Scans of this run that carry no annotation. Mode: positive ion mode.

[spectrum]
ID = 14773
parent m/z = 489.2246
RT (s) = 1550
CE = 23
#Mass,Abundance [%]
106.850,7
142.121,7
252.768,6
308.876,8
321.917,7
418.994,10
489.226,100

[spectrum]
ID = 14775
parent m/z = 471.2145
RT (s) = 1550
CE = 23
#Mass,Abundance [%]
68.976,17
82.949,18
114.859,17
149.846,17
176.010,18
183.094,19
202.089,36
216.787,20
220.179,17
229.039,18
414.002,22
471.215,100

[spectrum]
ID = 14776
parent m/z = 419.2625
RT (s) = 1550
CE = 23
#Mass,Abundance [%]
102.102,99
159.948,85
363.839,100
411.764,94

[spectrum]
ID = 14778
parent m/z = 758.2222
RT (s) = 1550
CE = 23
#Mass,Abundance [%]
80.948,4
149.045,10
167.056,8
202.066,5
221.084,10
225.043,10
239.095,22
281.051,31
295.103,8
299.062,100
310.030,4
341.019,10
355.070,40
359.028,40
415.036,43
429.089,65
475.002,5
503.107,58
687.189,4
758.223,4

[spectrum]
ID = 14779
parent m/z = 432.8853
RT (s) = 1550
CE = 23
#Mass,Abundance [%]
51.051,100
57.944,92
81.024,93
104.023,90
171.921,75
217.827,89
262.012,91

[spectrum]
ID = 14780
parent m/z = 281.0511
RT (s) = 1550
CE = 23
#Mass,Abundance [%]
59.919,39
175.128,37
175.922,40
281.052,100

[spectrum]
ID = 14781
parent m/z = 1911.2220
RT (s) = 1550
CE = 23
#Mass,Abundance [%]
351.267,100
440.330,78
830.763,78
1009.783,93
1220.393,81
1478.995,86

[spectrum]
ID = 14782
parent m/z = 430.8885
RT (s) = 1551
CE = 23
#Mass,Abundance [%]
109.926,47
234.738,35
251.231,35
259.829,36
303.033,35
334.173,47
343.017,44
361.028,100

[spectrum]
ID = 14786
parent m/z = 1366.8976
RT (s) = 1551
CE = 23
#Mass,Abundance [%]
196.020,89
362.093,74
410.838,74
604.090,71
737.427,89
861.667,83
1115.115,71
1206.633,79
1237.242,100

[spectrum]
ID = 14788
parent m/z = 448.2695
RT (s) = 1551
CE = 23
#Mass,Abundance [%]
95.909,93
173.171,86
181.116,96
215.805,85
268.866,100
351.873,90

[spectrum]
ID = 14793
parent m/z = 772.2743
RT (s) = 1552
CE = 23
#Mass,Abundance [%]
80.948,93
88.978,95
130.060,87
250.156,83
323.942,90
369.121,97
427.677,90
513.402,100
558.512,92
601.822,86
628.091,87
708.647,92

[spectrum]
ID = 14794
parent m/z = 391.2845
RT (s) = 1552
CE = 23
#Mass,Abundance [%]
55.043,81
223.896,100
287.793,79
341.773,88

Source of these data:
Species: Homo sapiens
Mass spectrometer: Thermo Orbitrap Exploris 240
Study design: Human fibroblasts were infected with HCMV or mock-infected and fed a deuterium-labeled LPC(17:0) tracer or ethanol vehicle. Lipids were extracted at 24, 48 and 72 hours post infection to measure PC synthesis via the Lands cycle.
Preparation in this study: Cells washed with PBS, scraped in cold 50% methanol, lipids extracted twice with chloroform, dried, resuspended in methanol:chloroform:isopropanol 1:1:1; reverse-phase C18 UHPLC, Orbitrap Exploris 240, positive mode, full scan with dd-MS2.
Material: cultured fibroblast cells
Time: 48 hours post infection
Treatment: HCMV infection (TB40/E-GFP)
Strain: HFF-hTERT fibroblasts
Title: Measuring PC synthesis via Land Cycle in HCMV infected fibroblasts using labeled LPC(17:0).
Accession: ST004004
